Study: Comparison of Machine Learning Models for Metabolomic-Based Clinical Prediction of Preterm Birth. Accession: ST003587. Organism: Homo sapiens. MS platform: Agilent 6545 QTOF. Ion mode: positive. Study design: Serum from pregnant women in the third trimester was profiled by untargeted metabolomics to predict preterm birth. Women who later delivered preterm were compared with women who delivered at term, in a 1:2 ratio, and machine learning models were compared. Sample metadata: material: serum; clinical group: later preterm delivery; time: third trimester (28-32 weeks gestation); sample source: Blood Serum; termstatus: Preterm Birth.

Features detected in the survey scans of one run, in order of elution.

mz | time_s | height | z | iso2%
231.907 | 39 | 3.0e2 | - | -
193.996 | 39 | 3.3e2 | - | -
99.948 | 40 | 2.8e2 | - | -
173.030 | 40 | 2.7e2 | - | -
159.964 | 40 | 2.9e2 | - | -
143.959 | 40 | 3.7e2 | - | -
124.963 | 40 | 2.9e2 | - | -
146.980 | 41 | 2.6e2 | - | -
126.989 | 41 | 2.5e2 | - | -
97.933 | 42 | 2.7e2 | - | -
73.945 | 42 | 2.6e2 | - | -
183.987 | 43 | 4.1e2 | - | -
98.962 | 43 | 3.8e2 | - | -
114.967 | 44 | 2.9e2 | - | -
68.982 | 45 | 5.9e2 | - | -
74.531 | 45 | 4.3e2 | - | -
126.999 | 45 | 1.3e3 | - | -
74.032 | 45 | 5.9e2 | - | -
161.030 | 45 | 2.9e2 | - | -
157.083 | 45 | 1.5e3 | - | -
168.025 | 45 | 8.8e2 | - | -
66.019 | 45 | 7.3e2 | - | -
156.593 | 45 | 6.1e2 | - | -
82.014 | 45 | 4.4e2 | - | -
149.953 | 45 | 3.9e2 | - | -
223.988 | 45 | 3.5e2 | - | -
93.012 | 46 | 3.3e2 | - | -
123.092 | 46 | 3.1e2 | - | -
133.097 | 46 | 7.8e2 | - | -
309.165 | 46 | 6.7e2 | - | -
146.081 | 46 | 4.4e2 | - | -
116.071 | 47 | 6.8e2 | - | -
288.921 | 47 | 1.0e3 | - | -
220.935 | 47 | 9.4e2 | - | -
272.944 | 47 | 5.0e2 | - | -
304.893 | 47 | 4.1e2 | - | -
204.956 | 47 | 4.1e2 | - | -
232.140 | 47 | 3.4e2 | - | -
156.077 | 48 | 1.2e3 | - | -
169.095 | 48 | 1.1e3 | - | -
243.941 | 48 | 9.5e2 | - | -
156.042 | 48 | 4.8e2 | - | -
424.895 | 48 | 4.2e2 | - | -
447.901 | 48 | 4.1e2 | - | -
463.025 | 48 | 3.2e2 | - | -
540.887 | 48 | 4.2e2 | - | -
327.051 | 48 | 1.3e3 | - | -
212.040 | 48 | 5.2e2 | - | -
472.900 | 48 | 3.9e2 | - | -
583.875 | 48 | 2.7e2 | - | -
161.128 | 49 | 5.8e2 | - | -
179.091 | 49 | 4.9e2 | - | -
259.064 | 49 | 4.5e2 | - | -
159.967 | 49 | 4.4e2 | - | -
177.061 | 49 | 4.3e2 | - | -
397.123 | 49 | 4.3e2 | - | -
170.093 | 49 | 4.2e2 | - | -
200.041 | 49 | 3.6e2 | - | -
287.069 | 49 | 7.2e2 | - | -
355.056 | 49 | 5.9e2 | - | -
235.056 | 50 | 4.9e2 | - | -
778.834 | 50 | 4.9e2 | - | -
600.881 | 50 | 8.6e2 | - | -
676.857 | 50 | 8.1e2 | - | -
106.951 | 50 | 7.4e2 | - | -
608.872 | 50 | 6.5e2 | - | -
880.819 | 50 | 5.0e2 | - | -
737.356 | 50 | 4.6e2 | - | -
244.924 | 50 | 4.5e2 | - | -
846.821 | 50 | 3.8e2 | - | -
703.363 | 50 | 3.7e2 | - | -
804.841 | 50 | 1.2e3 | - | -
310.912 | 50 | 1.1e3 | - | -
718.835 | 50 | 8.9e2 | - | -
940.815 | 50 | 7.0e2 | - | -
812.831 | 50 | 5.8e2 | - | -
448.178 | 50 | 5.6e2 | - | -
948.805 | 50 | 4.0e2 | - | -
771.350 | 50 | 3.4e2 | - | -
872.829 | 51 | 1.0e3 | - | -
650.847 | 51 | 8.6e2 | - | -
582.860 | 51 | 8.3e2 | - | -
744.844 | 51 | 6.4e2 | - | -
854.809 | 51 | 5.5e2 | - | -
710.848 | 51 | 5.3e2 | - | -
642.861 | 51 | 4.3e2 | - | -
914.809 | 51 | 3.7e2 | - | -
669.368 | 51 | 3.5e2 | - | -
514.873 | 51 | 1.1e3 | - | -
476.184 | 51 | 1.1e3 | - | -
786.822 | 51 | 7.5e2 | - | -
982.796 | 51 | 2.7e2 | - | -
364.052 | 51 | 9.1e2 | - | -
620.027 | 51 | 8.7e2 | - | -
350.083 | 51 | 5.8e2 | - | -
198.974 | 51 | 5.1e2 | - | -
552.040 | 52 | 1.5e3 | - | -
624.846 | 52 | 1.6e3 | - | -
692.833 | 52 | 1.6e3 | - | -
760.819 | 52 | 1.2e3 | - | -
828.807 | 52 | 6.8e2 | - | -
688.014 | 52 | 4.6e2 | - | -
327.014 | 52 | 4.1e2 | - | -
422.881 | 52 | 9.0e2 | - | -
354.894 | 52 | 8.2e2 | - | -
225.034 | 53 | 1.3e3 | - | -
232.896 | 53 | 1.2e3 | - | -
406.037 | 53 | 1.2e3 | - | -
284.909 | 53 | 1.0e3 | - | -
164.029 | 53 | 8.0e2 | - | -
317.157 | 53 | 1.4e3 | - | -
219.026 | 53 | 1.0e3 | - | -
177.134 | 53 | 9.6e2 | - | -
137.070 | 53 | 4.7e2 | - | -
82.945 | 54 | 1.0e3 | - | -
96.922 | 54 | 8.0e2 | - | -
432.692 | 54 | 6.6e2 | - | -
494.841 | 54 | 6.1e2 | - | -
453.966 | 54 | 5.7e2 | - | -
316.775 | 54 | 5.1e2 | - | -
138.906 | 54 | 4.8e2 | - | -
254.823 | 54 | 1.4e3 | - | -
196.865 | 54 | 1.3e3 | - | -
258.817 | 54 | 8.6e2 | - | -
372.736 | 54 | 7.8e2 | - | -
314.778 | 54 | 7.8e2 | - | -
333.178 | 54 | 6.9e2 | - | -
106.086 | 54 | 5.2e2 | - | -
129.102 | 54 | 4.0e2 | - | -
120.091 | 54 | 3.0e2 | - | -
231.144 | 55 | 9.9e2 | - | -
320.966 | 55 | 7.3e2 | - | -
279.190 | 55 | 5.2e2 | - | -
189.134 | 55 | 4.6e2 | - | -
60.080 | 55 | 3.9e2 | - | -
198.862 | 55 | 8.6e2 | - | -
249.155 | 55 | 5.5e2 | - | -
98.058 | 55 | 5.0e2 | - | -
200.858 | 55 | 3.8e2 | - | -
299.243 | 55 | 2.6e2 | - | -
261.012 | 55 | 1.3e3 | - | -
152.023 | 55 | 7.7e2 | - | -
376.927 | 55 | 6.7e2 | - | -
60.056 | 55 | 6.6e2 | - | -
378.924 | 55 | 6.1e2 | - | -
140.904 | 55 | 4.2e2 | - | -
318.969 | 56 | 1.2e3 | - | -
316.110 | 56 | 8.5e2 | - | -
398.005 | 56 | 6.1e2 | - | -
297.068 | 56 | 3.3e2 | - | -
96.078 | 56 | 2.8e2 | - | -
396.008 | 56 | 9.8e2 | - | -
154.059 | 56 | 9.7e2 | - | -
160.036 | 56 | 1.3e3 | - | -
328.128 | 56 | 7.3e2 | - | -
231.043 | 56 | 6.9e2 | - | -
263.008 | 56 | 4.8e2 | - | -
397.169 | 56 | 4.3e2 | - | -
173.114 | 56 | 3.2e2 | - | -
169.058 | 57 | 1.2e3 | - | -
219.170 | 57 | 7.9e2 | - | -
332.148 | 57 | 2.7e2 | - | -
244.079 | 57 | 2.7e2 | - | -
237.051 | 57 | 1.2e3 | - | -
371.168 | 57 | 4.7e2 | - | -
168.076 | 57 | 4.2e2 | - | -
182.058 | 57 | 4.1e2 | - | -
257.160 | 57 | 4.0e2 | - | -
170.080 | 58 | 1.4e3 | - | -
229.119 | 58 | 1.2e3 | - | -
100.112 | 58 | 9.2e2 | - | -
90.055 | 58 | 6.1e2 | - | -
180.074 | 58 | 3.2e2 | - | -
129.066 | 58 | 8.7e2 | - | -
159.063 | 58 | 6.7e2 | - | -
142.048 | 59 | 1.3e3 | - | -
306.151 | 59 | 1.1e3 | - | -
446.174 | 59 | 5.8e2 | - | -
93.055 | 59 | 5.3e2 | - | -
148.060 | 59 | 4.8e2 | - | -
176.102 | 59 | 4.3e2 | - | -
110.071 | 59 | 3.1e2 | - | -
184.074 | 59 | 2.8e2 | - | -
188.128 | 59 | 1.5e3 | - | -
217.154 | 59 | 1.4e3 | - | -
134.118 | 59 | 1.0e3 | - | -
104.071 | 59 | 5.6e2 | - | -
102.055 | 59 | 5.3e2 | - | -
299.196 | 59 | 4.7e2 | - | -
289.106 | 59 | 3.6e2 | - | -
96.044 | 59 | 3.1e2 | - | -
75.044 | 59 | 3.1e2 | - | -
216.097 | 59 | 9.4e2 | - | -
128.071 | 59 | 9.4e2 | - | -
178.086 | 59 | 7.3e2 | - | -
218.175 | 59 | 7.2e2 | - | -
215.139 | 59 | 6.9e2 | - | -
204.159 | 59 | 6.7e2 | - | -
311.195 | 59 | 5.9e2 | - | -
234.169 | 59 | 5.8e2 | - | -
